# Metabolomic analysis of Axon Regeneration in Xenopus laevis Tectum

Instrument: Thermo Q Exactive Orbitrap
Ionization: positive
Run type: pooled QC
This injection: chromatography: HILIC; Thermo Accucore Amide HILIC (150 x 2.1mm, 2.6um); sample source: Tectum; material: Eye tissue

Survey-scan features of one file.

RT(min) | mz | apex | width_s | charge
1.72 | 394.3515 | 2.8e5 | 5 | -
1.72 | 233.0780 | 2.7e5 | 4 | -
1.72 | 114.1277 | 2.7e5 | 5 | -
1.72 | 146.9800 | 2.7e5 | 5 | -
1.72 | 299.1204 | 2.6e5 | 9 | -
1.72 | 193.1808 | 2.6e5 | 3 | -
1.72 | 438.3776 | 2.6e5 | 6 | 1
1.72 | 215.1249 | 2.6e5 | 3 | -
1.72 | 206.1017 | 2.6e5 | 9 | -
1.72 | 129.1385 | 2.5e5 | 3 | -
1.72 | 472.2739 | 2.4e5 | 5 | -
1.72 | 454.3725 | 2.4e5 | 4 | -
1.72 | 127.1229 | 2.4e5 | 4 | -
1.72 | 159.1124 | 2.3e5 | 7 | -
1.72 | 374.3406 | 2.3e5 | 5 | -
1.72 | 752.5131 | 2.3e5 | 5 | -
1.72 | 91.0545 | 2.2e5 | 4 | -
1.72 | 174.1485 | 2.2e5 | 5 | -
1.72 | 370.3669 | 2.2e5 | 4 | -
1.72 | 190.1069 | 2.2e5 | 7 | -
1.72 | 228.2316 | 2.2e5 | 4 | -
1.72 | 685.3902 | 2.2e5 | 4 | -
1.72 | 429.3714 | 2.1e5 | 9 | -
1.72 | 460.3101 | 2.1e5 | 6 | -
1.72 | 468.3883 | 2.1e5 | 5 | -
1.72 | 380.3359 | 2.1e5 | 6 | -
1.72 | 188.1641 | 2.1e5 | 3 | -
1.72 | 272.2939 | 2.1e5 | 7 | -
1.72 | 472.3618 | 2.0e5 | 4 | -
1.72 | 334.2861 | 2.0e5 | 5 | -
1.72 | 230.2472 | 2.0e5 | 8 | -
1.72 | 570.4560 | 2.0e5 | 4 | -
1.72 | 366.3203 | 2.0e5 | 4 | -
1.72 | 410.3463 | 1.9e5 | 5 | -
1.72 | 430.2633 | 1.9e5 | 5 | -
1.72 | 190.0858 | 1.9e5 | 4 | -
1.72 | 386.2373 | 1.9e5 | 4 | -
1.72 | 527.2732 | 1.9e5 | 4 | -
1.72 | 182.1032 | 1.8e5 | 9 | -
1.72 | 231.1267 | 1.8e5 | 4 | -
1.72 | 243.1550 | 1.8e5 | 8 | -
1.72 | 336.3097 | 1.7e5 | 21 | -
1.72 | 121.9743 | 1.7e5 | 4 | -
1.72 | 164.0397 | 1.7e5 | 6 | -
1.72 | 280.1900 | 1.7e5 | 8 | -
1.72 | 224.1850 | 1.7e5 | 10 | -
1.72 | 204.0586 | 1.6e5 | 4 | -
1.72 | 498.3985 | 1.6e5 | 5 | -
1.72 | 396.3308 | 1.6e5 | 8 | -
1.72 | 569.3128 | 1.6e5 | 5 | -
1.72 | 387.0860 | 1.6e5 | 4 | -
1.72 | 368.2881 | 1.5e5 | 17 | -
1.72 | 371.0912 | 1.5e5 | 6 | -
1.72 | 254.1590 | 1.5e5 | 6 | -
1.72 | 173.0781 | 1.5e5 | 4 | -
1.72 | 326.2527 | 1.5e5 | 16 | -
1.72 | 614.4820 | 1.4e5 | 8 | -
1.72 | 200.2368 | 1.4e5 | 10 | -
1.72 | 474.2898 | 1.4e5 | 4 | -
1.72 | 462.2964 | 1.3e5 | 21 | -
1.72 | 245.1100 | 1.3e5 | 16 | -
1.72 | 291.2153 | 1.3e5 | 4 | -
1.72 | 436.2624 | 1.3e5 | 18 | -
1.72 | 145.1332 | 1.3e5 | 8 | -
1.72 | 254.2836 | 1.2e5 | 9 | -
1.72 | 141.1019 | 1.2e5 | 4 | -
1.72 | 286.2731 | 1.2e5 | 12 | -
1.72 | 581.3644 | 1.2e5 | 6 | -
1.72 | 356.2784 | 1.2e5 | 13 | -
1.72 | 337.2395 | 1.2e5 | 8 | -
1.72 | 600.4662 | 1.2e5 | 5 | -
1.72 | 130.0860 | 1.1e5 | 17 | -
1.72 | 428.2478 | 1.1e5 | 6 | -
1.72 | 830.4999 | 1.1e5 | 7 | -
1.72 | 414.2141 | 1.1e5 | 6 | -
1.72 | 340.3928 | 9.9e4 | 12 | -
1.72 | 340.2570 | 9.8e4 | 9 | -
1.74 | 654.3960 | 7.0e5 | 6 | 1
1.74 | 468.4398 | 6.5e5 | 7 | 1
1.74 | 664.4610 | 6.3e5 | 4 | 1
1.74 | 698.4220 | 5.4e5 | 5 | 1
1.74 | 631.2994 | 5.0e5 | 4 | -
1.74 | 708.5093 | 4.4e5 | 9 | 1
1.74 | 587.2732 | 3.8e5 | 4 | -
1.74 | 597.3380 | 3.8e5 | 5 | 1
1.74 | 525.2866 | 3.7e5 | 4 | -
1.74 | 553.3121 | 3.5e5 | 4 | 1
1.74 | 356.3149 | 3.5e5 | 4 | -
1.74 | 482.4036 | 3.1e5 | 4 | 1
1.74 | 641.3643 | 2.9e5 | 4 | 1
1.74 | 742.4480 | 2.9e5 | 5 | 1
1.74 | 526.4298 | 2.6e5 | 4 | -
1.74 | 680.4781 | 2.6e5 | 9 | 1
1.74 | 786.4743 | 2.6e5 | 4 | -
1.74 | 493.3120 | 2.6e5 | 4 | -
1.74 | 509.2859 | 2.4e5 | 6 | -
1.74 | 342.2112 | 2.3e5 | 8 | -
1.74 | 449.2858 | 2.3e5 | 3 | -
1.74 | 675.3252 | 2.2e5 | 4 | -
1.74 | 71.0820 | 2.1e5 | 4 | -
1.74 | 483.2470 | 2.1e5 | 6 | -
1.74 | 537.3380 | 2.0e5 | 3 | -
1.74 | 353.1846 | 2.0e5 | 8 | -
1.74 | 796.5385 | 2.0e5 | 5 | -
1.74 | 428.3359 | 1.8e5 | 4 | -
1.74 | 121.0162 | 1.8e5 | 9 | -
1.74 | 342.1008 | 1.8e5 | 5 | -
1.74 | 512.4143 | 1.8e5 | 4 | -
1.74 | 449.3473 | 1.8e5 | 4 | -
1.74 | 543.2470 | 1.8e5 | 4 | -
1.74 | 358.2576 | 1.8e5 | 7 | -
1.74 | 420.3305 | 1.7e5 | 31 | -
1.74 | 452.3204 | 1.6e5 | 9 | -
1.74 | 615.3253 | 1.6e5 | 5 | -
1.74 | 313.1976 | 1.6e5 | 3 | -
1.74 | 556.4403 | 1.6e5 | 4 | -
1.74 | 571.2993 | 1.6e5 | 3 | -
1.74 | 719.3511 | 1.5e5 | 4 | -
1.74 | 484.3830 | 1.5e5 | 5 | -
1.74 | 444.3071 | 1.5e5 | 9 | -
1.74 | 210.1330 | 1.5e5 | 6 | -
1.74 | 150.1274 | 1.5e5 | 3 | -
1.74 | 499.2208 | 1.5e5 | 6 | -
1.74 | 322.2943 | 1.5e5 | 9 | -
1.74 | 81.9883 | 1.4e5 | 8 | -
1.74 | 789.3638 | 1.4e5 | 9 | -
1.74 | 465.2599 | 1.4e5 | 5 | -
1.74 | 633.2961 | 1.4e5 | 5 | -
1.74 | 87.7068 | 1.3e5 | 6 | -
1.74 | 504.3363 | 1.3e5 | 5 | -
1.74 | 376.3563 | 1.3e5 | 5 | -
1.74 | 272.1849 | 1.3e5 | 16 | -
1.74 | 589.2699 | 1.2e5 | 5 | -
1.74 | 272.2576 | 1.2e5 | 8 | -
1.74 | 506.3229 | 1.2e5 | 12 | -
1.74 | 144.1380 | 1.2e5 | 7 | -
1.74 | 565.2814 | 1.1e5 | 3 | -
1.74 | 270.1902 | 1.1e5 | 5 | -
1.74 | 295.0874 | 1.1e5 | 17 | -
1.74 | 545.2440 | 1.1e5 | 6 | -
1.74 | 352.3047 | 1.0e5 | 10 | -
1.74 | 763.3771 | 1.0e5 | 6 | -
1.74 | 518.3157 | 1.0e5 | 7 | -
1.74 | 362.3042 | 9.8e4 | 8 | -
1.74 | 625.3904 | 9.6e4 | 8 | -
1.74 | 540.4241 | 9.2e4 | 9 | -
1.74 | 226.1278 | 8.8e4 | 7 | -
1.74 | 117.1022 | 8.6e4 | 9 | -
1.74 | 87.7045 | 8.4e4 | 13 | -
1.74 | 206.0779 | 8.3e4 | 7 | -
1.74 | 452.3928 | 7.3e4 | 7 | -
1.76 | 514.2912 | 1.1e5 | 14 | -
1.76 | 516.3878 | 9.4e4 | 22 | -
1.76 | 166.0859 | 9.0e4 | 7 | -
1.77 | 782.6478 | 1.1e5 | 19 | -
1.79 | 328.1380 | 3.9e5 | 8 | -
1.79 | 369.3502 | 2.6e5 | 14 | -
1.79 | 79.0295 | 1.2e5 | 7 | -
1.79 | 760.5826 | 1.0e5 | 17 | -
1.79 | 251.2039 | 7.3e4 | 7 | -
1.81 | 100.0871 | 6.9e5 | 17 | -
1.81 | 88.0953 | 1.7e5 | 45 | -
1.81 | 210.1694 | 1.5e5 | 6 | -
1.81 | 774.6063 | 1.3e5 | 15 | -
1.81 | 826.6730 | 1.2e5 | 9 | -
1.81 | 810.6784 | 1.2e5 | 9 | -
1.81 | 798.6423 | 9.2e4 | 14 | -
1.81 | 457.2925 | 8.4e4 | 22 | -
1.81 | 87.7032 | 7.7e4 | 27 | -
1.81 | 164.0913 | 7.1e4 | 25 | -
1.83 | 79.0421 | 9.9e4 | 216 | -
1.84 | 84.0578 | 7.2e5 | 12 | -
1.84 | 71.0245 | 5.0e5 | 101 | -
1.84 | 94.0528 | 1.0e5 | 216 | -
1.86 | 122.0810 | 2.7e5 | 51 | -
1.86 | 100.0395 | 2.3e5 | 19 | -
1.88 | 342.3355 | 7.5e5 | 6 | -
1.88 | 282.3146 | 6.7e5 | 6 | -
1.88 | 75.1003 | 6.3e5 | 58 | -
1.88 | 325.1534 | 5.6e5 | 12 | -
1.88 | 648.3781 | 5.5e5 | 15 | 1
1.88 | 305.1560 | 5.0e5 | 6 | -
1.88 | 453.2081 | 4.6e5 | 5 | -
1.88 | 585.2864 | 3.2e5 | 9 | -
1.88 | 263.0880 | 3.0e5 | 6 | -
1.88 | 353.1442 | 2.9e5 | 6 | -
1.88 | 115.1229 | 2.9e5 | 19 | -
1.88 | 110.0713 | 1.9e5 | 7 | -
1.88 | 394.3514 | 1.8e5 | 6 | -
1.88 | 321.2916 | 1.2e5 | 12 | -
1.88 | 99.0555 | 1.2e5 | 17 | -
1.88 | 96.0576 | 9.4e4 | 89 | -
1.88 | 331.2297 | 8.9e4 | 12 | -
1.88 | 106.0526 | 7.5e4 | 53 | -
1.88 | 536.3634 | 6.3e4 | 6 | -
1.88 | 105.1042 | 5.4e4 | 6 | -
1.90 | 139.0498 | 4.1e5 | 30 | -
1.90 | 692.4041 | 4.0e5 | 18 | 1
1.90 | 462.2405 | 2.1e5 | 22 | -
1.90 | 390.2392 | 1.3e5 | 16 | -
